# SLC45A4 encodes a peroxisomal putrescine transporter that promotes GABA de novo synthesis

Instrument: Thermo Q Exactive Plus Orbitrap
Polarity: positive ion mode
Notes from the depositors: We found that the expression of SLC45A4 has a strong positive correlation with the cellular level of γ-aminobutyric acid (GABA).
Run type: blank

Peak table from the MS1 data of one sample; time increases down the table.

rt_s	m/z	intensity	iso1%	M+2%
385	476.952	2.3e4	-	-
386	356.965	2.8e4	-	-
386	422.289	2.6e4	-	-
386	367.237	2.2e4	-	-
386	119.126	2.8e4	-	-
386	341.991	2.6e4	-	-
386	132.121	2.4e4	-	-
386	155.106	2.3e4	-	-
387	179.128	2.7e4	-	-
387	95.061	2.4e4	-	-
387	187.107	2.1e4	-	-
387	261.047	4.1e4	-	-
387	174.112	2.5e4	-	-
387	135.080	2.4e4	-	-
387	144.032	2.4e4	-	-
387	266.174	2.3e4	-	-
388	180.995	4.0e4	-	-
388	147.121	3.1e4	-	-
388	300.965	2.1e4	-	-
388	432.387	2.1e4	-	-
388	197.960	2.5e4	-	-
388	267.171	2.3e4	-	-
389	107.071	2.8e4	-	-
389	210.148	2.4e4	-	-
389	229.198	2.4e4	-	-
389	241.016	2.2e4	-	-
389	252.143	3.3e4	-	-
389	112.076	2.5e4	-	-
389	152.070	2.2e4	-	-
390	372.942	4.8e4	-	-
390	296.206	2.6e4	-	-
390	306.263	2.6e4	-	-
390	437.345	2.4e4	-	-
390	165.091	2.4e4	-	-
390	138.055	2.4e4	-	-
390	218.154	2.4e4	-	-
390	323.189	2.3e4	-	-
390	237.169	2.1e4	-	-
390	251.046	2.4e4	-	-
390	338.341	2.7e4	-	-
